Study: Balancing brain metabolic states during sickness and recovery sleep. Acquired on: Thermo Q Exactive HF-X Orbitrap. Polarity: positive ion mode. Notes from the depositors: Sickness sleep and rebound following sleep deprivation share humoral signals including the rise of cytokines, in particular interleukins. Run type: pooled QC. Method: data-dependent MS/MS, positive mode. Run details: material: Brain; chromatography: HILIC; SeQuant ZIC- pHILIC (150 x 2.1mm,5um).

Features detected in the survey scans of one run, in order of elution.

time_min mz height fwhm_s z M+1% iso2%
2.96 170.117 2.0e6 3 - - -
2.96 271.074 1.8e6 3 - - -
2.96 97.040 1.7e6 3 - - -
2.96 85.065 1.6e6 4 - - -
2.96 209.102 1.5e6 4 - - -
2.96 309.154 1.4e6 3 - - -
2.96 182.048 1.3e6 3 - - -
2.96 164.082 1.1e6 2 - - -
2.96 204.123 1.1e6 7 - - -
2.96 121.040 1.0e6 4 - - -
2.96 260.160 9.9e5 4 - - -
2.96 387.141 8.3e5 3 - - -
2.96 79.041 8.1e5 4 - - -
2.96 66.537 7.9e5 3 - - -
2.96 128.070 7.1e5 7 - - -
2.96 147.065 7.0e5 5 - - -
2.96 246.187 6.7e5 7 - - -
2.96 305.159 6.0e5 4 - - -
2.96 144.065 4.7e5 8 - - -
2.97 127.050 3.3e6 4 - - -
2.97 159.076 2.9e6 3 - - -
2.97 177.087 2.6e6 3 - - -
2.97 134.027 1.5e6 5 - - -
2.97 368.227 1.5e6 3 - - -
2.97 472.211 1.3e6 3 - - -
2.97 354.212 1.2e6 3 - - -
2.97 116.071 1.2e6 4 - - -
2.97 245.149 1.1e6 6 - - -
2.97 160.097 1.1e6 4 - - -
2.97 227.102 8.5e5 4 - - -
2.97 474.226 5.2e5 4 - - -
2.99 140.082 8.2e5 3 - - -
2.99 183.042 7.3e5 3 - - -
2.99 657.234 5.0e5 11 - - -
2.99 217.118 4.1e5 3 - - -
3.00 380.255 1.7e6 6 - - -
3.00 284.196 1.5e6 84 1 21 -
3.00 434.195 1.3e6 8 - - -
3.00 714.468 5.8e5 25 - - -
3.00 156.981 5.3e5 19 - - -
3.00 191.048 4.9e5 11 - - -
3.00 264.268 4.2e5 6 - - -
3.00 139.112 3.9e5 7 - - -
3.00 415.211 3.4e5 12 - - -
3.02 260.185 7.7e5 6 - - -
3.02 214.971 4.6e5 12 - - -
3.02 235.913 4.1e5 9 - - -
3.02 378.240 3.9e5 4 - - -
3.03 144.982 6.0e6 6 - - -
3.05 250.093 8.8e5 6 - - -
3.05 196.118 6.5e5 6 - - -
3.05 181.026 4.6e5 4 - - -
3.06 135.101 2.9e6 13 - - -
3.06 132.065 4.8e5 9 - - -
3.06 224.149 4.8e5 7 - - -
3.06 212.089 3.9e5 11 - - -
3.07 194.084 4.7e6 12 - - -
3.07 572.488 9.9e5 92 - - -
3.07 119.090 3.7e5 31 - - -
3.09 104.071 4.7e6 40 - - -
3.09 149.013 4.0e5 23 - - -
3.10 209.128 5.1e5 9 - - -
3.12 135.101 2.9e6 11 - - -
3.17 149.023 5.4e6 15 - - -
3.17 242.100 6.3e5 16 - - -
3.19 88.076 6.8e6 9 - - -
3.19 202.108 2.4e6 19 1 10 -
3.19 203.103 3.2e5 18 - - -
3.20 144.982 5.9e6 31 - - -
3.20 74.096 3.2e6 5 - - -
3.20 265.175 1.5e6 20 1 13 -
3.20 184.097 1.2e6 20 1 10 -
3.20 171.149 5.2e5 63 - - -
3.20 220.112 5.0e5 15 - - -
3.20 220.145 4.1e5 5 - - -
3.22 220.113 3.3e5 9 - - -
3.26 113.107 4.0e6 45 - - -
3.26 122.081 7.6e5 69 - - -
3.27 85.076 1.6e6 5 - - -
3.30 135.102 3.0e6 6 - - -
3.30 400.217 1.9e6 10 1 16 -
3.30 337.149 1.4e6 11 1 15 -
3.30 246.170 1.2e6 14 1 13 -
3.30 355.159 9.6e5 10 - - -
3.32 115.075 4.9e5 81 - - -
3.33 219.086 5.0e5 10 - - -
3.35 171.076 6.4e5 33 - - -
3.36 88.076 7.1e6 8 - - -
3.38 113.035 5.1e5 11 - - -
3.41 194.085 4.6e6 5 - - -
3.42 150.112 7.0e5 38 - - -
3.48 172.206 1.1e6 14 1 11 -
3.51 212.089 3.6e5 18 - - -
3.57 162.076 3.9e5 32 - - -
3.60 194.085 4.1e6 4 - - -
3.60 139.123 3.8e6 43 - - -
3.60 85.076 9.4e5 4 - - -
3.60 112.087 6.0e5 5 - - -
3.60 97.076 3.6e5 4 - - -
3.61 74.096 2.7e6 14 - - -
3.64 245.149 7.0e5 21 - - -
3.67 180.032 4.5e5 10 - - -
3.67 134.117 3.3e5 21 - - -
3.74 85.076 9.7e5 6 - - -
3.74 99.055 6.3e5 7 - - -
3.77 144.982 4.2e6 15 - - -
3.77 135.101 3.2e6 33 - - -
3.77 114.055 4.2e5 18 - - -
3.79 98.071 7.6e5 4 - - -
3.79 110.071 5.3e5 10 - - -
3.79 132.065 5.2e5 13 - - -
3.79 97.076 3.1e5 8 - - -
3.80 87.092 4.2e5 4 - - -
3.81 136.062 6.7e6 7 - - -
3.84 232.154 6.4e6 10 1 10 -
3.86 112.087 6.5e5 3 - - -
3.87 139.123 4.3e6 27 - - -
3.87 157.134 6.5e5 132 - - -
3.89 88.076 6.9e6 22 - - -
3.89 144.982 3.9e6 10 - - -
3.89 74.096 2.3e6 8 - - -
3.93 194.084 5.0e6 20 - - -
3.93 146.980 1.9e6 83 - - -
3.94 141.066 5.7e6 12 1 7 -
3.96 139.050 1.7e6 12 1 5 -
3.99 194.084 5.3e6 3 1 8 -
3.99 104.070 3.8e6 11 - - -
3.99 95.060 6.8e5 14 - - -
4.00 85.076 2.5e6 3 - - -
4.00 268.141 1.6e6 6 - - -
4.00 207.124 9.1e5 230 1 12 -
4.00 332.331 4.2e5 32 1 25 -
4.01 118.086 3.8e6 7 - - -
4.01 67.025 3.5e6 7 - - -
4.01 113.107 3.4e6 10 - - -
4.01 67.275 4.1e5 7 - - -
4.03 125.071 4.6e6 57 - - -
4.03 268.069 2.2e6 6 1 9 -
4.03 257.153 9.0e5 67 - - -
4.03 268.117 8.4e5 11 - - -
4.03 136.058 6.1e5 12 - - -
4.03 268.078 5.9e5 13 - - -
4.03 268.088 5.1e5 14 - - -
4.03 269.384 3.7e5 12 - - -
4.03 268.085 3.3e5 10 - - -
4.04 269.101 5.9e6 16 - - -
4.04 479.191 3.9e6 18 1 18 4
4.04 294.100 8.4e5 18 - - -
4.04 240.142 4.5e5 71 - - -
4.04 461.181 3.7e5 19 - - -
4.06 137.065 4.1e6 8 - - -
4.06 67.025 3.9e6 15 - - -
4.06 67.025 2.9e6 11 - - -
4.06 136.074 6.1e5 13 - - -
4.06 290.086 6.0e5 11 - - -
4.07 202.180 4.9e6 14 - - -
4.07 212.101 3.8e5 67 - - -
4.07 415.211 3.7e5 6 - - -
4.07 136.050 3.3e5 11 - - -
4.07 136.057 3.2e5 14 - - -
4.08 268.097 3.1e6 15 - - -
4.08 268.112 2.9e6 15 - - -
4.08 136.075 5.9e5 5 - - -
4.08 268.122 5.3e5 14 - - -
4.08 136.065 5.0e5 14 - - -
4.08 67.276 4.3e5 10 - - -
4.08 268.083 4.2e5 13 - - -
4.08 212.120 3.6e5 30 - - -
4.08 155.107 3.5e5 93 - - -
4.10 268.069 2.5e6 12 - - -
4.10 390.088 6.3e5 18 - - -
4.11 119.035 7.4e5 14 - - -
4.11 270.104 4.6e5 15 - - -
4.11 212.101 3.3e5 30 - - -
4.13 268.095 3.2e6 16 - - -
4.13 137.059 1.2e6 15 - - -
4.13 172.206 8.7e5 16 - - -
4.13 355.284 8.0e5 114 - - -
4.13 268.091 6.7e5 18 - - -
4.13 320.243 3.3e5 16 - - -
4.14 149.023 6.4e6 60 - - -
4.14 268.110 2.2e6 20 - - -
4.14 545.460 7.2e5 97 - - -
4.14 136.049 6.8e5 16 - - -
4.14 136.059 6.2e5 12 - - -
4.14 372.077 4.9e5 20 - - -
4.14 212.089 4.3e5 15 - - -
4.14 573.491 3.8e5 96 - - -
4.14 647.458 3.4e5 114 1 55 -
4.16 257.153 7.2e5 17 - - -
4.17 212.070 3.4e5 22 - - -
4.18 144.982 3.6e6 50 - - -
4.18 268.141 8.7e5 12 - - -
4.18 338.341 7.5e5 326 - - -
4.18 136.065 3.7e5 11 - - -
4.18 136.075 3.6e5 10 - - -
4.18 140.126 3.5e5 133 - - -
4.18 289.248 3.2e5 13 - - -
4.20 149.023 4.7e6 7 - - -
4.21 212.089 3.9e5 22 - - -
4.26 125.071 4.3e6 8 - - -
4.27 114.076 4.0e5 6 - - -
4.29 137.081 1.9e6 5 - - -
4.30 276.180 4.3e5 11 - - -
4.31 258.170 1.2e6 9 1 11 -
4.31 199.037 9.8e5 13 - - -
4.33 317.099 5.4e6 14 1 10 2
4.33 118.086 4.0e6 26 - - -
4.33 113.107 3.3e6 19 - - -
4.33 74.096 1.9e6 15 1 5 -
4.33 362.157 1.4e6 14 1 12 -
4.33 227.125 9.9e5 12 - - -
4.33 114.056 5.4e5 12 - - -
4.33 114.076 4.1e5 11 - - -
4.33 114.068 4.0e5 11 - - -
4.34 112.087 5.8e5 4 - - -
4.34 115.063 4.9e5 15 - - -
4.36 206.102 3.5e5 16 - - -
4.37 98.071 8.1e5 6 - - -
4.37 123.117 4.8e5 20 - - -
4.37 331.222 3.7e5 13 1 29 -
4.39 88.076 6.9e6 4 - - -
4.43 412.163 5.3e5 18 - - -
4.45 202.180 3.7e6 17 - - -
4.45 282.172 2.1e6 11 1 17 -
4.45 281.175 5.9e5 8 - - -
4.46 254.140 1.5e6 11 - - -
4.46 253.144 3.5e5 12 - - -
4.48 125.071 4.6e6 18 - - -
4.48 139.123 4.1e6 78 - - -
4.48 132.102 2.0e6 21 - - -
4.48 74.096 1.9e6 23 - - -
4.48 83.060 1.5e6 91 - - -
4.48 237.114 9.9e5 11 1 9 -
4.51 71.049 3.0e6 5 - - -
4.51 137.077 4.0e5 7 - - -
4.51 137.093 3.4e5 7 - - -
4.55 88.076 7.3e6 3 - - -
4.55 135.102 3.1e6 24 - - -
4.55 137.093 7.1e5 8 - - -
4.56 182.139 6.2e6 7 1 7 -
4.56 149.023 5.9e6 9 - - -
4.56 137.068 7.6e5 6 - - -
4.56 137.078 6.1e5 6 - - -
4.56 230.140 5.3e5 203 - - -
4.58 303.122 3.4e6 12 1 11 -
4.58 319.096 1.6e6 13 1 11 -
4.59 241.203 3.7e6 23 2 29 -
4.59 245.119 3.2e5 20 - - -
4.61 160.097 3.5e6 19 1 8 -
4.61 159.063 2.1e6 15 1 5 -
4.61 137.084 9.1e5 11 - - -
4.61 102.063 8.8e5 17 - - -
4.61 89.060 6.5e5 22 - - -
4.61 187.108 3.2e5 21 - - -
4.62 302.125 8.3e5 12 - - -
4.62 447.181 5.0e5 12 - - -
4.62 318.099 3.8e5 12 - - -
4.64 325.201 4.4e6 23 1 13 47
4.64 113.107 3.0e6 10 - - -
4.64 228.232 2.6e6 21 1 13 -
4.64 280.144 1.9e6 18 1 10 43
4.64 298.166 1.9e6 18 - - -
4.64 384.203 1.2e6 16 1 14 -
4.64 158.118 1.2e6 24 1 9 -
4.64 263.129 1.0e6 20 - - -
4.64 166.072 5.3e5 14 - - -
4.64 277.125 3.5e5 15 - - -
4.64 463.155 3.2e5 12 - - -
4.65 125.071 4.2e6 9 - - -
4.65 255.144 1.9e6 20 - - -
4.66 423.182 3.4e5 19 - - -
4.68 138.084 6.5e6 16 1 2 -
4.68 182.139 6.4e6 14 - - -
4.68 71.049 5.8e6 7 1 4 -
4.68 80.049 9.5e5 25 - - -
4.68 82.065 4.9e5 17 - - -
4.69 112.076 6.3e5 19 - - -
4.69 212.098 5.7e5 5 - - -
4.69 297.170 4.5e5 17 - - -
4.71 135.102 3.1e6 11 - - -
4.71 137.094 8.3e5 8 - - -
4.72 304.299 4.3e5 30 1 25 -
4.74 470.257 1.5e6 24 - - -
4.74 469.261 7.6e5 23 - - -
4.74 425.199 4.2e5 19 - - -
4.77 300.201 4.3e5 22 - - -
4.78 218.139 4.4e6 27 1 9 -
4.78 194.085 2.6e6 16 - - -
4.78 113.107 2.6e6 23 - - -
4.78 113.034 2.4e6 6 - - -
4.79 88.076 7.0e6 4 - - -
4.79 182.160 6.7e5 16 - - -
4.81 267.058 5.4e5 14 - - -
4.82 121.072 4.3e6 3 - - -
4.82 113.034 2.7e6 8 1 3 -
4.82 197.113 2.1e6 8 - - -
4.82 245.077 8.2e5 10 - - -
4.88 88.076 7.1e6 5 - - -
4.88 130.086 1.4e6 12 1 6 -
4.90 229.154 5.4e5 31 - - -
4.94 135.102 3.0e6 14 - - -
4.97 102.066 4.6e6 16 - - -
4.97 101.071 7.0e5 31 - - -
4.98 268.104 3.1e6 4 1 9 -
5.00 122.069 8.0e5 14 - - -
5.04 120.081 7.0e6 5 1 6 -
5.06 88.076 7.0e6 5 - - -
5.07 137.032 3.7e5 9 - - -
5.07 121.061 3.7e5 16 - - -
5.08 121.075 3.5e5 6 - - -
5.10 330.059 1.9e6 36 1 11 -
5.10 132.102 1.7e6 4 - - -
5.10 159.028 1.4e6 12 1 5 -
5.10 137.043 5.0e5 14 - - -
5.11 240.109 1.1e6 18 1 10 -
5.13 175.002 1.6e6 14 1 7 8
5.13 137.058 4.4e5 7 - - -
5.14 110.071 4.9e5 4 - - -
5.17 312.152 1.8e6 12 1 5 -
5.17 103.054 1.6e6 12 - - -
5.17 121.084 1.4e6 8 - - -
5.17 302.124 1.2e6 13 - - -
5.17 114.073 4.1e5 15 - - -
5.17 183.107 4.1e5 24 - - -
5.17 107.049 3.1e5 17 - - -
5.18 175.110 4.3e6 6 - - -
5.18 135.102 3.4e6 8 - - -
5.18 176.118 4.7e5 15 - - -
5.18 176.109 3.9e5 6 - - -
5.20 149.060 6.2e5 29 - - -
5.20 137.059 4.4e5 13 - - -
5.20 166.103 3.2e5 15 - - -
5.21 182.104 5.4e6 18 - - -
5.21 138.043 7.4e5 21 - - -
5.21 158.090 3.7e5 14 - - -
5.21 131.049 3.6e5 16 - - -
5.21 144.081 3.3e5 17 - - -
5.23 125.071 5.5e6 9 - - -
5.23 128.101 1.7e6 15 - - -
5.23 118.065 4.8e5 24 - - -
5.23 175.116 4.5e5 15 - - -
5.23 152.108 4.1e5 16 - - -
5.24 111.081 2.2e6 15 - - -
5.24 140.079 4.9e5 15 - - -
5.24 241.079 3.2e5 22 - - -
5.25 176.094 4.2e5 16 - - -
5.27 194.084 3.9e6 9 - - -
5.27 118.086 2.7e6 3 - - -
5.27 176.117 4.6e5 16 - - -
5.28 189.087 2.2e6 7 - - -
5.28 129.110 6.7e5 8 - - -
5.30 171.113 5.6e6 140 - - -
5.31 149.023 6.7e6 65 - - -
5.31 113.107 2.2e6 18 - - -
5.33 132.102 2.3e6 16 - - -
5.33 152.128 1.8e6 15 - - -
5.34 85.076 1.4e6 6 - - -
5.35 118.086 2.9e6 6 - - -
5.37 204.123 5.0e6 7 - - -
5.37 189.087 3.7e6 5 - - -
5.40 219.097 3.4e6 28 - - -
5.40 146.980 1.6e6 22 - - -
5.40 144.102 1.2e6 19 - - -
5.40 264.155 5.5e5 27 - - -
5.44 268.104 6.8e6 3 1 9 -
5.44 202.180 6.0e6 3 1 9 -
5.44 125.071 5.3e6 17 - - -
5.44 194.085 5.2e6 11 - - -
5.44 239.139 3.3e6 41 - - -
5.44 135.102 3.2e6 13 - - -
5.44 137.081 3.2e6 5 - - -
5.44 154.107 7.6e5 5 - - -
5.45 129.110 7.0e5 97 - - -
5.45 313.175 3.6e5 110 - - -
5.47 237.097 5.2e5 31 - - -
5.48 219.086 9.4e5 30 - - -
5.50 104.071 6.2e6 8 - - -
5.51 130.050 3.9e6 36 - - -
5.53 189.087 7.3e6 10 1 7 -
5.53 118.086 5.9e6 10 - - -
5.53 194.085 5.1e6 8 - - -
5.53 146.980 1.7e6 67 - - -
5.53 190.050 7.1e5 260 - - -
5.54 132.102 3.3e6 13 - - -
5.54 172.060 5.2e5 29 - - -
5.56 104.071 7.1e6 10 - - -
5.56 113.107 1.7e6 38 1 6 -
5.56 234.145 1.3e6 30 - - -
5.56 282.154 9.4e5 30 1 15 -
5.56 171.076 3.6e5 30 - - -
5.56 129.066 3.3e5 36 - - -
5.60 139.123 2.6e6 9 - - -
5.60 212.089 4.5e5 24 - - -
5.61 268.104 2.7e6 7 - - -
5.63 135.102 3.2e6 10 - - -
5.67 280.139 3.6e5 16 - - -
5.72 189.087 7.1e6 16 - - -
5.72 112.051 1.8e6 15 - - -
5.72 714.468 7.2e5 5 1 40 -
